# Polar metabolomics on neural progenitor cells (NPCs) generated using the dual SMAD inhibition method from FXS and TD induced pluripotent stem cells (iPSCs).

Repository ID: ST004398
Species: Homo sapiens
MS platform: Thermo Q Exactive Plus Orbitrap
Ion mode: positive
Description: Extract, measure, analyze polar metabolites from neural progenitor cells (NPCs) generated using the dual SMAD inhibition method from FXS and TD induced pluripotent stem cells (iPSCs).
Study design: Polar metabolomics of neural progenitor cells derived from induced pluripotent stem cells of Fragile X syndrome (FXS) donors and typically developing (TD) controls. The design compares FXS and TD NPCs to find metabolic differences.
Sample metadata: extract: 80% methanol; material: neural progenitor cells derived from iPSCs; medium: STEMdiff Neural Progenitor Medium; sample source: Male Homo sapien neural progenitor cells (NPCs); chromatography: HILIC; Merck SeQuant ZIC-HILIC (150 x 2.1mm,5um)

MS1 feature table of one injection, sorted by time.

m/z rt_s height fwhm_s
366.096 602 1.7e5 11
319.113 602 1.7e5 10
149.060 602 1.7e5 81
309.165 602 1.6e5 13
274.014 602 1.2e5 14
160.097 602 6.6e4 51
364.065 604 1.9e5 10
364.171 604 1.9e5 9
313.112 604 9.4e4 9
292.127 604 5.7e4 6
126.128 604 4.5e4 9
225.196 604 4.5e4 19
173.129 604 4.4e4 21
538.083 605 2.0e5 10
199.169 605 5.1e4 10
254.939 605 4.8e4 7
106.050 605 4.5e4 11
111.044 605 4.0e4 6
181.097 605 3.7e4 10
262.907 606 1.1e5 11
99.044 606 5.6e4 9
156.150 606 4.2e4 11
140.107 606 4.0e4 7
134.045 608 3.7e5 13
177.051 608 3.6e5 11
380.858 608 1.4e5 10
706.224 608 1.2e5 11
199.033 608 1.2e5 9
705.939 608 1.0e5 16
379.916 608 7.8e4 31
268.212 608 7.1e4 21
456.841 608 6.9e4 9
436.866 608 6.1e4 9
205.118 608 5.7e4 10
223.154 608 5.5e4 11
106.087 608 4.5e4 19
236.164 608 3.5e4 6
333.058 609 1.6e5 9
159.040 609 5.7e4 6
351.069 609 5.1e4 7
120.102 609 4.6e4 16
402.056 609 4.2e4 6
127.039 611 4.4e5 11
225.016 611 4.1e5 10
98.985 611 3.3e5 10
243.026 611 2.7e5 10
261.037 611 2.5e5 10
207.005 611 2.1e5 11
278.063 611 1.7e5 9
706.082 611 8.7e4 14
103.087 611 5.6e4 24
122.060 611 5.1e4 53
222.149 611 3.9e4 13
375.114 612 1.4e5 13
587.111 612 1.1e5 7
109.029 612 7.7e4 9
544.457 612 6.4e4 40
176.961 612 5.5e4 9
143.118 612 4.9e4 7
120.089 612 4.9e4 21
273.189 612 4.8e4 13
137.107 612 4.5e4 16
427.095 614 4.7e5 11
617.823 614 2.3e5 19
744.083 614 1.2e5 10
140.011 614 6.8e4 14
315.272 614 6.5e4 230
138.091 614 5.9e4 10
88.038 614 4.3e4 10
475.203 615 1.0e5 13
195.076 615 9.4e4 10
157.061 615 7.7e4 10
391.182 615 6.6e4 13
302.522 615 6.1e4 7
209.154 615 6.0e4 17
81.616 615 5.9e4 13
85.029 615 5.5e4 13
115.050 615 5.4e4 11
269.077 616 5.8e5 11
241.082 616 4.9e5 11
446.117 616 3.5e5 10
70.130 616 3.1e5 9
408.161 616 2.9e5 11
378.187 616 2.6e5 13
187.000 616 2.4e5 14
653.153 616 1.7e5 9
392.166 616 1.6e5 14
171.076 616 1.5e5 13
76.274 616 1.5e5 11
88.039 616 1.4e5 16
70.241 616 6.8e4 7
538.168 616 6.3e4 11
169.097 616 5.0e4 24
146.154 616 4.8e4 10
228.196 616 4.6e4 16
187.181 616 4.1e4 10
263.087 618 5.2e5 13
609.189 618 4.6e5 10
277.103 618 3.6e5 10
404.203 618 3.1e5 13
88.040 618 2.1e5 13
245.077 618 2.0e5 11
647.144 618 1.9e5 7
425.044 618 1.4e5 11
136.039 618 1.3e5 11
368.093 618 9.7e4 9
428.098 618 8.8e4 11
87.538 618 8.4e4 13
396.107 618 7.8e4 11
545.003 618 6.9e4 13
420.161 618 5.8e4 7
560.470 618 5.0e4 9
228.050 618 4.3e4 9
523.021 619 1.4e5 14
185.056 619 1.0e5 7
148.055 619 1.0e5 7
305.042 619 9.3e4 10
685.180 619 7.9e4 9
140.995 619 7.4e4 16
150.027 619 5.2e4 60
349.062 621 2.4e5 14
447.039 621 2.1e5 16
366.150 621 1.9e5 13
404.095 621 1.6e5 11
350.173 621 1.5e5 11
404.025 621 1.2e5 10
91.030 621 8.9e4 165
448.290 621 6.5e4 155
210.149 621 5.5e4 60
143.118 621 4.1e4 20
174.149 621 3.9e4 13
262.139 622 9.8e4 11
134.071 622 4.4e4 13
290.146 624 3.1e5 11
208.982 624 1.3e5 17
230.964 624 6.2e4 16
259.957 624 5.5e4 30
254.939 624 4.8e4 19
436.866 625 8.5e4 19
186.008 625 4.1e4 10
169.122 625 4.0e4 14
240.925 625 3.7e4 13
164.093 625 3.6e4 9
321.952 625 3.4e4 7
380.858 626 1.6e5 19
134.045 626 1.6e5 9
205.004 626 6.9e4 19
399.890 626 5.2e4 19
165.091 626 5.1e4 81
270.315 626 4.5e4 32
336.140 628 4.8e5 10
291.082 628 2.8e5 10
621.318 628 2.0e5 19
313.064 628 1.2e5 10
215.154 628 9.2e4 4
245.057 628 6.5e4 17
456.841 628 5.1e4 17
439.882 628 3.6e4 12
710.363 629 2.3e5 19
827.921 629 1.5e5 17
290.098 629 1.5e5 17
484.277 629 8.5e4 17
414.884 629 7.2e4 19
417.069 629 5.6e4 9
221.017 629 5.4e4 20
440.825 629 5.1e4 14
185.990 629 5.1e4 14
126.128 629 4.4e4 19
710.077 631 3.9e5 17
175.144 631 2.3e5 23
262.907 631 2.1e5 17
709.648 631 1.4e5 14
278.910 631 1.4e5 19
710.506 631 1.3e5 17
358.876 631 7.8e4 16
303.921 631 6.4e4 13
204.008 631 5.1e4 30
544.457 631 4.3e4 17
340.081 632 2.5e5 10
621.444 632 2.1e5 13
164.930 632 1.2e5 19
379.916 632 1.1e5 19
621.819 632 7.0e4 12
206.055 632 6.8e4 19
470.101 632 6.4e4 6
458.849 632 6.1e4 14
297.916 632 4.0e4 14
436.342 632 3.9e4 13
356.887 632 3.7e4 12
709.934 634 3.9e5 20
709.791 634 3.3e5 19
710.220 634 2.9e5 14
621.569 634 1.6e5 17
362.063 634 5.3e4 6
185.117 634 4.6e4 39
138.091 634 3.5e4 14
154.123 634 3.1e4 10
300.892 635 1.6e5 20
828.255 635 1.6e5 16
621.193 635 1.2e5 17
218.984 635 1.2e5 24
330.073 635 9.8e4 23
827.754 635 9.7e4 12
621.067 635 8.7e4 14
322.965 635 6.3e4 13
281.939 635 5.7e4 14
150.027 635 5.6e4 10
114.128 635 4.4e4 9
242.999 635 3.8e4 13
220.925 637 1.1e5 20
260.020 637 1.0e5 7
201.973 637 9.7e4 22
183.975 637 6.5e4 16
158.922 637 6.5e4 17
407.087 637 6.4e4 10
322.873 637 6.0e4 13
174.149 637 4.9e4 9
223.955 637 4.7e4 10
467.997 637 4.6e4 7
121.101 637 3.8e4 7
124.052 637 2.9e4 10
206.152 638 7.1e4 19
244.033 638 4.5e4 19
96.056 638 3.3e4 16
168.077 638 3.1e4 12
169.097 639 3.8e4 9
70.570 641 8.8e4 13
365.105 641 7.1e4 154
134.071 641 4.8e4 114
241.216 641 4.7e4 43
99.044 641 4.0e4 12
657.122 642 1.9e5 16
204.087 642 4.7e4 46
189.179 642 4.0e4 13
97.065 642 3.7e4 17
95.050 642 3.6e4 14
454.203 644 8.6e4 10
399.144 644 6.9e4 16
175.119 644 6.1e4 17
590.090 644 6.0e4 9
172.146 644 5.9e4 157
382.182 644 5.5e4 7
151.087 644 4.8e4 30
153.077 644 4.5e4 24
164.107 644 3.8e4 11
197.154 644 3.5e4 9
290.269 644 3.4e4 14
145.170 644 3.1e4 11
308.082 645 4.7e5 11
248.076 645 3.0e5 13
262.051 645 2.9e5 17
293.134 645 7.3e4 11
270.058 645 5.4e4 6
209.154 645 5.1e4 180
120.089 645 4.1e4 11
278.211 645 4.0e4 32
241.180 645 3.5e4 29
146.165 647 3.8e5 13
484.117 647 3.6e5 11
651.115 647 3.2e5 13
657.149 647 2.7e5 11
309.166 647 2.2e5 13
259.092 647 2.2e5 11
89.108 647 1.4e5 13
70.571 647 1.4e5 11
153.288 647 1.1e5 11
691.061 647 6.7e4 14
824.246 647 5.5e4 6
749.082 647 5.3e4 10
111.075 647 4.8e4 27
612.128 647 4.5e4 7
140.071 647 4.0e4 17
188.176 648 4.5e5 63
324.086 648 6.5e4 10
377.229 648 5.8e4 114
105.045 648 4.7e4 13
85.040 648 4.4e4 13
168.066 648 3.6e4 13
222.149 648 3.5e4 19
673.071 649 7.8e4 7
306.075 649 5.5e4 16
181.097 649 4.1e4 26
143.118 649 4.0e4 14
380.076 651 8.1e4 11
213.094 651 5.4e4 79
122.060 651 4.6e4 24
134.045 651 4.5e4 7
179.049 651 3.7e4 9
148.080 651 3.7e4 9
187.097 651 3.7e4 11
245.077 652 3.8e5 10
711.127 652 1.8e5 9
733.106 652 1.6e5 19
775.212 652 1.1e5 12
755.090 652 8.1e4 11
200.165 652 4.1e4 20
256.263 652 3.3e4 14
164.128 654 5.0e5 22
84.045 654 4.6e5 107
271.054 654 3.3e5 10
388.109 654 1.1e5 10
388.181 654 9.7e4 35
257.153 654 8.8e4 69
231.061 654 6.5e4 7
212.106 654 6.4e4 14
287.027 654 6.3e4 6
306.101 654 6.0e4 13
259.021 654 4.5e4 7
506.944 655 2.2e5 13
285.069 655 5.6e4 11
168.102 655 3.9e4 24
547.972 657 3.3e5 14
142.939 657 1.8e5 9
561.969 657 5.5e4 7
351.159 657 5.4e4 7
164.921 657 4.4e4 7
213.185 657 4.1e4 33
202.997 657 3.9e4 6
175.131 657 3.4e4 20
506.958 658 4.1e5 10
604.922 658 1.2e5 13
530.034 658 1.1e5 10
528.942 658 1.1e5 12
523.972 658 8.3e4 14
626.904 658 6.9e4 13
524.956 658 6.0e4 14
278.910 658 4.1e4 10
188.115 658 3.7e4 7
207.138 658 3.3e4 20
436.342 660 5.1e4 29
183.149 660 3.5e4 20
310.009 661 5.1e4 9
566.925 661 4.3e4 7
297.057 662 3.1e5 12
256.030 662 1.9e5 12
354.007 662 1.1e5 10
243.026 662 1.1e5 20
274.041 662 8.1e4 12
321.075 662 4.6e4 9
357.934 662 4.5e4 13
236.998 664 2.2e5 12
278.012 664 7.0e4 10
225.016 664 5.8e4 17
212.105 664 5.2e4 16
181.097 664 4.8e4 33
309.129 665 2.9e5 14
286.053 665 1.4e5 13
127.039 665 7.1e4 22
173.129 665 4.6e4 50
171.157 665 4.3e4 71
580.909 665 4.3e4 13
251.185 665 4.0e4 12
150.091 665 3.6e4 24
226.180 665 3.6e4 7
170.081 665 3.3e4 16
400.970 667 3.0e5 17
702.981 667 8.6e4 12
236.164 667 3.8e4 12
142.061 667 3.4e4 10
183.975 667 3.2e4 7
264.071 668 3.9e5 14
386.061 668 1.6e5 17
724.964 668 8.0e4 13
382.959 668 7.9e4 19
422.952 668 7.6e4 14
680.999 668 5.6e4 10
340.019 668 5.1e4 20
544.457 668 4.6e4 72
425.981 668 4.3e4 12
186.222 668 4.0e4 20
171.138 668 3.5e4 12
123.051 668 3.5e4 10
384.967 670 3.4e5 22
440.962 670 1.7e5 22
460.950 670 1.1e5 16
378.959 670 9.1e4 13
167.118 670 3.9e4 9
147.055 670 3.7e4 20
426.966 670 3.6e4 10
182.092 670 3.2e4 9
207.005 670 3.1e4 10
216.123 670 2.9e4 10
182.009 670 2.8e4 14
444.031 671 1.9e5 24
267.174 671 1.5e5 72
403.999 671 9.1e4 16
556.138 671 7.6e4 7
400.941 671 5.6e4 19
362.211 671 5.3e4 17
524.901 671 4.9e4 19
482.931 671 4.8e4 22
164.093 671 4.3e4 40
142.142 671 3.9e4 23
284.295 671 3.2e4 16
606.084 673 1.5e5 13
212.085 673 6.7e4 102
286.958 673 5.1e4 49
284.961 673 4.8e4 19
628.066 673 4.3e4 7
161.129 673 3.5e4 13
